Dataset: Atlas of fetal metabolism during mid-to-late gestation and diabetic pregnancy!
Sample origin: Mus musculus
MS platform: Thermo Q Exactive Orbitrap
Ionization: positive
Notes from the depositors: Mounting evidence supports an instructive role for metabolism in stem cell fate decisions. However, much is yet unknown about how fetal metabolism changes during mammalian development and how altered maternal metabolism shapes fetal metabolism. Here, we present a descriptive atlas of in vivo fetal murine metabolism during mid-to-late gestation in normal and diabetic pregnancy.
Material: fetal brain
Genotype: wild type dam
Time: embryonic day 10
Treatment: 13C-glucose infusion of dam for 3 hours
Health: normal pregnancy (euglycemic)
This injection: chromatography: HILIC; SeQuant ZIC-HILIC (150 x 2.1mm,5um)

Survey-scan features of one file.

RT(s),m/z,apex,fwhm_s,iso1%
158,146.9799,6.3e4,123,-
158,283.2292,4.6e4,41,-
158,179.0632,3.5e4,199,-
158,124.0522,2.8e4,19,-
158,112.0757,2.7e4,37,-
161,161.0916,7.9e4,31,-
161,155.0810,6.6e4,43,-
161,175.0499,6.4e4,47,-
161,252.1433,6.0e4,31,-
161,176.1275,6.0e4,34,-
161,123.0401,5.6e4,43,-
161,216.0660,2.6e4,59,-
164,156.1015,1.7e5,81,-
164,146.0266,1.5e5,44,-
164,147.0760,7.0e4,31,-
164,304.2987,6.2e4,44,-
164,188.0913,5.9e4,78,-
164,148.0964,4.4e4,28,-
164,197.0569,2.7e4,16,-
167,234.1329,9.1e4,71,-
167,262.0232,7.6e4,40,-
167,170.0920,7.5e4,40,-
167,154.0494,5.6e4,28,-
167,250.0927,5.4e4,28,-
171,174.1120,2.1e5,62,-
171,146.0718,8.8e4,94,-
171,380.0856,8.5e4,50,-
171,212.0602,6.9e4,59,-
171,124.0391,6.4e4,50,-
171,189.1230,5.8e4,59,-
171,211.1434,4.8e4,56,-
171,591.3620,4.2e4,25,-
171,518.3375,3.7e4,34,-
171,173.0804,3.4e4,50,-
171,764.5188,3.1e4,25,-
171,196.1174,2.9e4,34,-
171,252.1083,2.7e4,37,-
173,232.1147,3.6e4,34,-
173,196.0162,3.2e4,66,-
173,203.1021,3.1e4,47,-
173,468.1895,2.6e4,22,-
173,138.0546,2.6e4,98,-
176,219.0178,6.5e4,50,-
176,257.1484,6.4e4,145,-
176,282.3036,4.8e4,19,-
176,219.1333,4.4e4,34,-
176,282.2089,3.7e4,22,-
176,750.5388,3.0e4,19,-
176,84.2846,2.8e4,15,-
180,170.0807,2.8e5,50,10
180,282.2944,2.1e5,31,-
180,309.3251,1.7e5,47,23
180,168.0651,1.5e5,31,-
180,140.0338,6.5e4,37,-
180,317.1479,5.5e4,41,-
180,236.1670,5.2e4,43,-
180,254.1014,3.5e4,47,-
180,172.0421,3.1e4,28,-
180,260.1596,3.1e4,41,-
180,744.5500,2.5e4,22,-
180,328.3394,2.5e4,22,-
180,390.3197,2.5e4,18,-
180,748.5242,2.5e4,15,-
180,286.3004,2.5e4,25,-
180,221.0148,2.0e4,18,-
183,148.1327,2.8e5,41,-
183,240.1010,1.5e5,34,-
183,168.1014,9.7e4,40,-
183,283.1026,9.4e4,40,-
183,286.1023,7.1e4,37,-
183,191.1636,7.1e4,148,-
183,224.1849,2.4e4,117,-
186,400.2427,1.2e5,154,23
186,232.1443,4.8e4,37,-
186,377.1442,3.2e4,34,-
186,354.2837,2.5e4,91,-
186,436.1951,2.4e4,13,-
189,282.4038,1.4e5,25,-
189,383.2160,6.1e4,129,-
189,220.1509,5.4e4,22,-
189,206.0805,5.2e4,38,-
189,151.0610,5.0e4,44,-
189,232.1416,4.2e4,44,-
189,232.1902,3.9e4,37,-
189,217.1791,2.9e4,120,-
189,462.1495,2.9e4,22,-
189,154.0606,2.7e4,37,-
189,446.1937,2.5e4,50,-
189,206.0662,2.2e4,79,-
189,189.1480,2.0e4,44,-
192,245.1487,5.0e4,119,-
192,236.0909,4.5e4,44,-
192,312.1291,4.4e4,38,-
192,245.0583,3.8e4,53,-
192,169.0603,3.3e4,47,-
192,232.1940,3.2e4,22,-
192,236.1120,2.5e4,66,-
195,281.2941,1.6e5,47,-
195,150.1121,5.0e4,53,-
195,113.0346,4.8e4,35,-
195,238.0927,4.0e4,34,-
195,261.0278,3.7e4,47,-
195,146.1647,2.3e4,25,-
195,198.1119,1.8e4,83,-
198,258.0729,9.6e4,44,-
198,220.0810,8.1e4,28,-
198,236.0724,6.9e4,173,-
198,220.1028,3.5e4,41,-
198,413.3357,3.3e4,22,-
198,232.1170,2.9e4,28,-
198,164.0914,2.3e4,38,-
201,453.1860,1.2e5,41,17
201,273.1198,3.3e4,38,-
201,274.1639,3.2e4,53,-
201,74.0605,2.5e4,95,-
201,486.1863,1.7e4,16,-
205,220.1061,8.7e4,53,-
205,220.1085,8.6e4,41,-
205,220.1546,7.7e4,41,-
205,246.1135,6.1e4,47,-
205,276.1947,4.9e4,252,-
205,217.0815,2.7e4,60,-
205,300.2001,1.6e4,28,-
208,202.1068,2.2e5,54,-
208,461.2088,1.0e5,35,-
208,200.0912,9.8e4,56,-
208,464.2045,8.4e4,72,-
208,479.1903,8.0e4,41,-
208,212.1049,7.5e4,38,-
208,165.0857,4.6e4,44,-
208,390.2219,3.6e4,50,-
208,324.0903,3.3e4,47,-
208,178.0528,2.4e4,35,-
208,272.1165,2.4e4,25,-
208,175.1073,2.4e4,64,-
208,155.0810,1.7e4,19,-
211,258.1076,2.3e5,38,11
211,323.1800,2.1e5,44,17
211,184.0963,8.8e4,54,-
211,182.0556,6.7e4,38,-
211,220.0323,6.4e4,41,-
211,220.0823,6.3e4,29,-
211,220.2048,6.0e4,47,-
211,271.1130,5.8e4,35,-
211,221.1150,4.5e4,50,-
211,245.0944,4.3e4,41,-
211,220.1388,3.8e4,19,-
211,220.1317,3.8e4,44,-
211,212.1151,3.6e4,22,-
211,220.0932,2.3e4,22,-
211,98.0232,2.3e4,31,-
211,255.1440,2.2e4,44,-
211,127.0153,1.9e4,28,-
211,322.1015,1.8e4,29,-
211,257.1120,1.8e4,25,-
211,193.0013,1.5e4,25,-
211,191.0480,1.4e4,16,-
214,114.0549,1.9e5,13,-
214,133.0686,7.6e4,54,-
214,212.1048,7.5e4,22,-
214,212.0102,4.9e4,38,-
214,342.2010,4.1e4,91,-
214,242.1120,4.0e4,57,-
214,220.0971,2.8e4,32,-
214,135.0753,2.8e4,35,-
214,220.1623,2.6e4,35,-
214,164.0824,2.6e4,44,-
214,156.0650,2.6e4,48,-
214,235.1169,2.5e4,171,-
214,212.1364,2.4e4,41,-
214,167.0446,2.2e4,41,-
214,197.1279,2.0e4,31,-
214,238.1793,1.7e4,60,-
217,160.0963,1.4e5,128,-
217,146.0808,1.2e5,48,-
217,90.0553,8.6e4,44,-
217,313.1744,5.7e4,142,-
217,234.9816,5.3e4,32,-
217,213.0517,3.8e4,35,-
217,446.0685,3.5e4,41,-
217,182.1018,2.7e4,41,-
217,211.9957,2.6e4,35,-
217,135.0301,2.3e4,38,-
217,231.1425,1.9e4,64,-
217,346.1597,1.5e4,35,-
217,240.0705,1.4e4,19,-
220,137.0585,1.3e5,32,-
220,168.0319,8.1e4,32,-
220,192.0861,7.8e4,38,-
220,355.1710,7.3e4,19,-
220,347.1482,7.1e4,29,-
220,228.2679,3.5e4,57,-
220,212.0793,3.3e4,61,-
220,212.0533,3.2e4,25,-
220,186.0754,2.8e4,51,-
220,462.1885,2.6e4,48,-
220,401.1007,2.6e4,29,-
220,190.0140,2.4e4,35,-
220,303.1326,1.9e4,19,-
220,183.0761,1.8e4,22,-
220,196.0963,1.7e4,29,-
220,314.0904,1.7e4,32,-
223,258.1691,1.9e5,19,14
223,142.0859,8.0e4,110,-
223,139.0498,6.5e4,91,-
223,171.0759,5.7e4,47,-
223,136.0561,5.0e4,29,-
223,136.0786,4.2e4,13,-
223,200.1640,4.2e4,22,-
223,302.1375,3.8e4,51,-
223,205.1178,2.1e4,35,-
223,182.0476,2.0e4,35,-
223,215.1021,2.0e4,64,-
223,246.1440,2.0e4,29,-
223,136.0549,2.0e4,29,-
223,208.0633,1.7e4,35,-
223,156.0399,1.6e4,19,-
223,180.0862,1.5e4,32,-
227,215.1384,1.5e5,22,-
227,300.1195,1.4e5,51,-
227,333.1744,7.7e4,32,-
227,316.1607,3.1e4,98,-
227,185.0568,2.5e4,32,-
227,423.0824,2.2e4,29,-
227,395.3365,1.5e4,16,-
230,210.1331,2.5e5,35,9
230,325.1526,1.2e5,29,-
230,166.1064,1.1e5,35,-
230,115.0865,6.6e4,16,-
230,115.0632,5.2e4,35,-
230,271.2733,5.1e4,29,-
230,134.0719,3.4e4,51,-
230,136.0484,3.2e4,42,-
230,136.0659,3.1e4,25,-
230,300.2886,2.2e4,19,-
230,293.2575,2.0e4,22,-
230,187.0959,1.4e4,51,-
233,276.1796,2.5e5,76,17
233,166.0914,1.1e5,26,-
233,385.1954,8.6e4,35,24
233,212.0600,7.6e4,67,-
233,413.1221,6.5e4,51,-
233,103.0541,6.2e4,10,-
233,152.0372,6.0e4,38,-
233,141.0654,5.9e4,42,-
233,227.1240,4.8e4,26,-
233,212.0734,4.5e4,48,-
233,114.0985,4.0e4,25,-
233,114.0619,3.9e4,29,-
233,212.1183,3.7e4,19,-
233,114.0702,3.4e4,32,-
233,212.1081,3.4e4,44,-
233,181.0521,3.3e4,35,-
233,229.2349,2.3e4,45,-
233,254.1224,1.6e4,19,-
233,157.1219,1.6e4,42,-
236,166.0285,2.3e5,29,-
236,166.0619,2.3e5,26,-
236,237.0861,2.1e5,19,-
236,166.0945,1.7e5,16,-
236,241.1537,1.5e5,205,14
236,131.0489,7.0e4,22,-
236,111.0553,6.9e4,287,-
236,114.0337,4.0e4,38,-
236,326.1446,3.6e4,35,-
236,259.0682,3.0e4,19,-
236,144.0804,3.0e4,22,-
236,355.0919,2.8e4,22,-
236,120.0762,2.3e4,13,-
236,202.0139,2.3e4,22,-
236,244.0628,2.3e4,16,-
236,652.3729,2.3e4,19,-
236,253.2630,1.6e4,32,-
236,301.1234,1.4e4,25,-
236,226.1065,1.3e4,35,-
239,226.0814,2.5e5,32,14
239,331.1637,1.3e5,19,-
239,167.0831,1.3e5,22,-
239,404.2165,1.2e5,26,28
239,526.2167,1.2e5,26,34
239,188.0675,1.1e5,16,-
239,103.0544,1.0e5,16,-
239,212.0838,1.0e5,102,-
239,149.0593,1.0e5,22,-
239,212.1298,9.1e4,22,-
239,118.0651,7.4e4,22,-
239,190.0857,6.4e4,22,-
239,447.3567,5.4e4,26,-
239,336.1907,4.5e4,26,-
239,207.1124,4.1e4,22,-
239,152.0564,3.6e4,38,-
239,126.0660,3.3e4,67,-
239,77.0384,2.9e4,19,-
239,345.1101,2.9e4,19,-
239,171.1373,2.6e4,89,-
239,91.0539,2.6e4,26,-
239,107.0491,2.3e4,19,-
239,472.1792,2.3e4,16,-
239,309.1433,2.2e4,19,-
239,324.1275,2.1e4,29,-
239,199.1560,2.1e4,16,-
239,253.0922,2.1e4,29,-
239,196.0799,1.9e4,83,-
239,189.0865,1.8e4,38,-
239,154.0495,1.8e4,29,-
239,186.0869,1.7e4,29,-
239,210.1135,1.6e4,13,-
243,332.1689,2.7e5,19,-
243,298.1134,2.1e5,39,13
243,166.1409,1.2e5,22,-
243,148.1328,1.1e5,22,-
243,210.0496,9.3e4,26,-
243,212.0860,8.3e4,80,-
243,212.1048,8.3e4,19,-
243,166.1001,8.1e4,19,-
243,149.0803,6.4e4,35,-
243,166.0763,5.7e4,29,-
243,781.2531,4.6e4,25,55
243,143.1176,3.7e4,25,-
243,166.0497,3.0e4,39,-
243,380.1898,2.7e4,70,-
243,548.2942,2.5e4,16,-
243,262.1923,2.1e4,32,-
243,150.0758,2.0e4,22,-
243,437.1682,2.0e4,22,-
243,120.0452,2.0e4,13,-
243,414.1252,1.5e4,29,-
243,131.0700,1.5e4,19,-
246,166.1432,1.9e5,26,-
246,174.0755,1.4e5,35,-
246,164.0371,1.4e5,35,-
246,166.1075,1.0e5,22,-
246,270.1535,5.6e4,26,-
246,573.1716,5.4e4,42,-
246,166.0569,4.7e4,19,-
246,212.0807,3.8e4,39,-
246,302.1585,3.7e4,23,-
246,185.0917,3.6e4,42,-
246,198.1330,2.4e4,19,-
246,269.0733,2.0e4,32,-
246,352.1224,1.9e4,32,-
246,594.2063,1.6e4,25,-
249,252.1240,1.0e5,26,-
249,158.0807,9.8e4,123,-
249,361.1378,8.6e4,58,22
249,212.0127,6.4e4,39,-
249,176.0913,5.7e4,114,-
249,227.1382,5.4e4,45,-
249,200.1275,5.1e4,45,-
249,446.2173,5.1e4,13,-
249,101.0599,4.4e4,26,-
249,166.1147,3.6e4,16,-
249,328.1757,3.5e4,19,-
249,239.1016,3.3e4,38,-
249,251.1276,2.9e4,19,-
249,167.0329,2.8e4,19,-
249,480.1602,2.6e4,29,-
249,205.0469,2.3e4,38,-
249,421.1362,2.1e4,29,-
249,159.0761,1.8e4,42,-
249,112.0757,1.5e4,23,-
252,119.0702,1.7e5,23,-
252,298.1658,8.2e4,23,-
252,281.1392,8.2e4,23,-
252,159.0622,6.7e4,16,-
252,258.0801,5.9e4,26,-
252,212.1789,3.8e4,22,-
252,400.1594,2.6e4,23,-
252,201.1229,2.5e4,48,-
252,329.0829,2.4e4,32,-
252,303.1204,2.4e4,13,-
252,297.1691,2.2e4,16,-
252,178.0857,2.0e4,23,-
252,248.0633,1.7e4,25,-
252,320.0954,1.6e4,16,-
252,95.0606,1.2e4,22,-
256,200.2367,1.1e5,39,-
256,299.1623,8.0e4,13,-
256,88.0540,5.1e4,16,-
256,88.0848,5.0e4,13,-
256,254.1394,4.7e4,23,-
256,302.1239,2.8e4,16,-
256,137.0263,1.6e4,19,-
259,231.1070,8.8e4,35,-
259,212.1262,7.9e4,35,-
259,412.2328,5.1e4,23,-
259,88.0667,4.3e4,16,-
259,601.3321,3.8e4,45,-
259,88.0980,3.6e4,16,-
259,356.1529,2.0e4,20,-
259,330.0583,1.7e4,26,-
262,298.1848,2.4e5,23,13
262,124.0867,2.3e5,123,-
262,129.1022,1.0e5,19,-
262,212.1049,8.8e4,19,-
262,268.1744,8.1e4,23,-
262,492.2322,7.1e4,26,-
262,128.0704,5.5e4,127,-
262,195.0873,5.0e4,127,-
262,212.1362,3.1e4,39,-
